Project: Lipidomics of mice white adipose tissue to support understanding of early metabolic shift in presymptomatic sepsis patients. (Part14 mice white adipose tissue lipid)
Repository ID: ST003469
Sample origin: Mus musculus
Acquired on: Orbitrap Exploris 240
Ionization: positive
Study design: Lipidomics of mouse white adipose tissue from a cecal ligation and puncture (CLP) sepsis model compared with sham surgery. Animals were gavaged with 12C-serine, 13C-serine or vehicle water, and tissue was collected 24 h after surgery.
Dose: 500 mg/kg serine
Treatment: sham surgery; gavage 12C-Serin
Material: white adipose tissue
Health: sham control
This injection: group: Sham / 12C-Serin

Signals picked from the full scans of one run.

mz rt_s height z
707.523 798 2.1e6 -
1047.202 798 1.9e6 -
1103.265 798 1.8e6 -
730.598 799 1.8e6 1
774.252 799 1.9e6 1
536.613 801 5.4e6 1
908.239 804 2.8e6 1
1100.267 805 4.2e6 1
1044.204 805 5.9e6 1
1134.254 805 3.6e6 1
565.567 805 3.1e6 1
638.656 805 2.6e6 1
1190.316 805 1.8e6 1
662.572 807 2.1e6 1
924.270 808 2.2e6 1
984.237 811 1.9e7 1
1040.299 811 7.0e6 1
1012.267 811 5.2e6 1
786.308 811 3.0e6 1
1026.283 811 2.5e6 1
924.270 814 1.5e7 1
966.317 816 1.0e8 1
1022.379 816 4.5e6 1
994.348 816 2.3e6 1
982.257 816 8.3e6 1
1038.320 817 2.4e6 1
202.078 818 1.6e7 1
1167.256 818 2.1e6 1
1112.291 818 1.9e6 -
1146.326 818 4.3e8 1
1202.389 818 3.9e7 1
1174.356 818 1.3e7 1
1189.366 818 9.0e6 1
1188.366 818 7.5e6 -
1147.159 818 3.5e6 1
1169.254 818 3.4e6 1
203.086 818 3.1e6 -
1148.191 818 2.9e6 -
1147.495 818 2.9e6 1
1187.353 818 2.8e6 -
1147.196 818 2.3e6 -
359.029 818 1.9e6 1
299.062 818 1.9e6 -
652.551 820 1.1e7 1
813.684 820 1.1e7 1
657.507 820 4.3e6 1
699.496 820 3.3e6 1
673.480 820 2.7e6 1
694.598 820 1.9e6 1
924.270 820 6.8e6 1
734.628 820 2.9e6 1
708.512 820 2.3e6 1
708.613 820 2.1e6 1
758.222 821 1.5e7 1
787.669 821 8.9e6 1
1134.253 821 4.2e6 1
1190.312 821 3.5e6 1
814.284 821 1.9e6 -
678.567 822 1.1e7 1
1160.002 822 7.2e6 1
683.522 822 4.5e6 1
607.470 822 4.4e6 1
720.614 822 2.3e6 1
591.496 822 1.6e7 1
586.541 822 6.3e6 1
551.503 822 4.3e6 1
742.281 823 2.3e6 1
1186.018 824 2.5e6 1
654.603 825 3.1e6 1
612.556 825 3.8e7 1
617.512 825 2.7e7 1
633.486 825 8.2e6 1
1212.034 825 8.0e6 1
577.519 825 3.8e6 1
595.530 825 2.1e6 1
313.274 825 1.9e6 1
704.582 826 3.7e7 1
922.291 826 1.9e7 1
709.539 826 1.1e7 1
760.645 826 1.1e7 1
732.614 826 7.6e6 1
746.630 826 7.5e6 1
725.511 826 5.2e6 1
662.572 826 4.5e6 1
1352.206 826 2.6e6 1
1296.144 826 2.1e6 1
667.528 827 2.2e6 1
980.333 827 3.2e6 -
981.333 827 3.2e6 1
1238.051 827 2.3e6 1
924.270 828 1.8e7 1
1238.176 828 8.2e6 -
663.454 828 4.3e6 1
680.481 828 3.0e6 1
339.289 828 3.0e6 1
693.564 828 2.4e6 1
688.610 828 2.2e6 1
1241.176 828 2.0e6 -
638.572 829 5.6e7 1
643.527 829 2.7e7 1
659.501 829 1.0e7 1
1264.066 829 4.1e6 1
680.619 829 4.1e6 1
666.603 829 3.9e6 1
603.534 829 2.6e6 1
1176.210 832 6.8e6 1
1236.177 832 6.3e6 1
1239.176 832 5.9e6 1
1292.239 832 4.6e6 1
1232.272 832 3.9e6 1
1074.287 832 3.3e6 1
1026.193 834 1.3e7 1
685.517 834 1.8e6 1
664.588 835 7.3e6 1
669.543 835 4.0e6 1
646.613 836 4.0e6 1
668.595 836 2.2e6 1
1220.345 837 3.2e8 1
1276.408 837 3.1e7 1
202.078 837 7.4e6 1
1248.374 837 6.5e6 1
1262.384 837 6.0e6 1
1074.288 837 4.5e6 1
1131.350 837 3.8e6 1
1130.349 837 2.9e6 -
1242.276 837 2.4e6 1
1221.531 837 2.4e6 1
1221.161 837 2.3e6 1
1190.315 838 3.4e6 1
1261.371 838 2.0e6 -
736.543 839 1.9e7 1
1134.254 839 2.4e6 1
801.684 839 5.0e6 1
1040.336 840 7.7e7 1
1097.399 840 4.7e6 1
1096.398 840 4.1e6 -
1236.176 840 2.9e6 1
1292.239 840 2.5e6 -
1326.228 840 2.0e6 1
1056.276 840 5.1e6 1
718.598 840 1.9e6 1
564.644 841 2.7e6 1
860.326 842 3.2e6 1
1176.210 843 2.0e7 1
1233.273 843 7.4e6 1
1232.273 843 6.0e6 -
1074.288 844 4.1e6 1
1130.350 844 2.6e6 1
654.567 845 4.2e6 1
1172.305 848 3.6e6 1
1116.243 848 1.5e7 1
996.310 849 1.1e7 1
1328.227 849 2.8e6 1
1176.210 850 1.2e7 1
1232.273 850 5.1e6 1
685.538 851 1.5e7 1
701.512 851 8.5e6 1
680.583 852 4.6e7 1
736.645 852 1.4e7 1
708.611 852 8.2e6 1
722.630 852 7.8e6 1
832.240 852 7.4e6 -
833.241 852 6.3e6 1
816.300 852 1.9e6 1
967.226 853 6.9e6 1
966.226 853 6.9e6 -
1294.364 854 2.0e8 1
706.598 854 3.0e7 1
1350.427 854 2.3e7 1
711.553 854 9.9e6 1
202.078 854 7.8e6 1
762.660 854 7.8e6 1
1337.402 854 5.7e6 1
727.527 854 5.7e6 1
1322.396 854 4.8e6 1
748.645 854 4.0e6 1
1336.400 854 4.0e6 -
734.629 854 3.5e6 1
815.700 856 4.1e6 1
732.614 856 3.0e6 1
619.527 858 2.4e7 1
614.572 858 1.9e7 1
1216.065 858 1.4e7 1
579.535 858 1.1e7 1
635.501 858 6.9e6 1
1267.261 858 2.8e6 1
656.619 858 2.3e6 1
647.459 858 4.0e6 1
1056.275 859 4.3e6 1
1114.355 860 5.4e7 1
1170.417 860 5.6e6 1
640.588 860 2.0e6 1
645.543 860 2.0e6 1
1130.294 861 2.6e6 1
694.598 864 2.6e6 1
648.629 865 3.3e6 1
670.611 865 2.3e6 1
934.345 866 2.6e6 1
720.614 866 1.8e6 1
1266.261 867 2.1e6 -
1056.276 868 3.1e6 1
1368.384 869 1.3e8 1
1424.446 869 1.6e7 1
1070.329 869 7.2e6 1
1410.418 869 3.1e6 1
1396.411 869 3.0e6 1
592.676 875 4.8e6 1
906.259 875 3.4e6 1
656.583 875 3.0e6 1
703.528 877 2.4e6 1
1188.373 877 3.4e7 1
682.598 877 1.1e7 1
738.660 877 4.3e6 1
687.554 877 4.3e6 1
1244.436 877 3.4e6 1
724.645 877 2.1e6 1
202.078 878 2.4e6 -
708.614 879 1.1e7 1
713.569 879 4.6e6 1
764.676 879 4.2e6 1
1206.303 879 2.7e6 1
729.543 879 2.4e6 1
750.661 879 2.0e6 1
734.629 880 3.4e6 1
1442.402 882 7.2e7 1
1498.464 882 4.5e6 1
1470.429 882 1.8e6 1
1144.347 886 3.3e6 1
1008.364 886 1.8e6 1
647.559 888 1.2e7 1
642.603 888 8.8e6 1
1272.128 888 3.8e6 1
663.533 888 3.7e6 1
1262.393 892 2.4e7 1
1318.455 892 2.7e6 1
980.278 895 2.1e6 1
1309.217 898 2.4e6 1
744.654 898 1.9e6 1
1308.216 898 1.9e6 -
772.685 899 1.8e7 1
699.596 899 1.6e7 1
721.578 899 9.3e6 1
758.670 899 2.8e6 1
1218.366 901 1.9e6 1
1336.411 906 1.5e7 1
1393.475 906 3.1e6 1
1392.474 906 2.1e6 -
1410.430 918 1.0e7 1
1467.493 918 2.2e6 1
866.724 920 1.9e6 1
892.739 922 4.9e6 1
897.696 922 2.4e6 1
913.669 922 1.8e6 1
1484.449 930 4.9e6 1
816.708 930 2.9e6 1
842.723 934 6.8e6 1
847.679 934 3.1e6 1
898.784 934 2.6e6 1
863.653 934 1.9e6 1
868.739 936 2.3e7 1
873.694 936 9.7e6 1
889.668 936 5.8e6 1
910.786 936 4.1e6 1
915.265 936 2.1e6 2
924.800 937 6.7e6 1
202.078 938 2.1e6 1
894.754 939 7.4e7 1
950.817 939 2.5e7 1
899.710 939 2.1e7 1
915.684 939 1.3e7 1
936.802 939 1.2e7 1
922.786 939 9.4e6 1
944.770 940 1.9e6 1
952.775 945 4.3e6 2
952.274 945 2.2e6 -
792.708 948 3.5e6 1
848.769 948 1.8e6 1
818.723 948 1.3e7 1
823.679 948 5.2e6 1
839.653 948 2.4e6 1
860.771 948 2.3e6 1
874.784 949 5.4e6 1
925.726 949 2.2e6 1
976.832 949 1.8e6 1
920.770 950 5.9e6 1
849.694 950 1.2e7 1
865.668 950 6.2e6 1
844.739 951 5.0e7 1
900.800 951 1.7e7 1
886.786 951 7.4e6 1
891.684 952 1.2e7 1
926.816 952 3.6e7 1
875.710 952 2.5e7 1
912.802 952 1.9e7 1
870.754 953 1.4e8 1
989.784 953 5.8e6 2
989.283 954 2.6e6 -
896.770 955 3.8e8 1
202.078 955 8.0e6 1
952.833 956 7.4e7 1
901.725 956 3.2e7 1
938.817 956 2.8e7 1
917.700 956 1.5e7 1
924.801 956 2.8e7 1
683.601 956 1.8e6 1
700.628 957 1.1e7 1
756.690 957 8.9e6 1
728.659 957 2.1e6 1
920.770 958 6.1e6 1
946.786 958 3.5e6 1
742.675 958 1.9e6 -
922.785 958 6.6e6 1
832.739 958 2.3e6 1
978.848 959 1.8e6 -
705.583 961 3.9e6 1
858.755 962 5.7e6 1
863.710 962 2.5e6 1
1026.293 962 1.9e6 2
884.770 962 5.1e6 1
889.726 962 2.0e6 1
927.741 965 2.9e6 1
922.786 966 8.1e6 1
794.723 966 2.9e6 1
978.848 966 2.8e6 1
943.715 966 2.0e6 1
825.694 967 5.7e6 1
841.668 967 2.3e6 1
820.739 968 3.1e7 1
851.710 968 1.9e7 1
876.800 968 1.0e7 1
867.684 968 7.9e6 1
862.786 968 3.8e6 1
888.802 968 1.6e7 1
846.754 969 1.8e8 1
902.816 969 4.1e7 1
877.725 970 2.3e7 1
893.699 970 1.0e7 1
872.770 971 6.0e8 1
914.817 971 2.8e7 1
898.786 972 6.4e8 1
928.832 972 1.3e8 1
954.848 972 1.2e8 1
202.078 972 1.5e7 1
982.882 972 3.1e6 1
203.086 972 2.9e6 -
968.864 972 2.2e6 1
913.798 972 2.1e6 -
940.833 972 2.8e7 1
903.741 972 2.4e7 1
926.817 972 2.2e7 1
924.801 974 1.1e7 1
919.716 974 1.1e7 1
922.785 974 4.3e6 -
896.770 974 3.1e6 -
980.863 975 2.4e6 1
929.757 976 2.0e6 1
834.755 978 3.4e6 1
890.817 978 1.9e6 1
860.770 978 7.5e6 1
865.726 978 3.3e6 1
917.836 978 2.3e6 1
886.786 979 5.7e6 1
943.852 979 1.8e6 1
891.741 979 2.5e6 1
1137.822 983 1.9e6 2
885.861 983 2.2e7 1
834.754 983 1.4e7 1
871.846 983 9.5e6 1
857.830 983 7.2e6 1
850.728 983 5.9e6 1
829.798 984 6.1e7 1
828.792 984 4.1e6 -
827.710 984 3.4e6 1
864.802 984 2.5e6 1
822.755 985 2.2e7 1
878.813 985 8.0e6 1
796.739 985 3.1e6 1
853.726 985 1.1e7 1
869.699 985 4.5e6 1
890.817 986 1.1e7 1
874.786 987 4.7e8 1
848.770 987 1.8e8 1
930.848 987 9.8e7 1
904.832 987 4.2e7 1
916.833 987 2.6e7 1
879.741 987 2.2e7 1
895.715 987 7.5e6 1
923.734 987 2.1e6 -
900.801 987 3.1e8 1
956.864 987 5.5e7 1
202.078 987 1.2e7 1
203.086 987 2.3e6 -
942.849 988 1.7e7 1
928.831 988 1.3e7 1
984.893 988 2.0e6 1
926.817 989 1.7e7 1
970.878 989 1.8e6 1
905.757 989 1.7e7 1
921.731 989 6.9e6 1
982.880 989 3.1e6 1
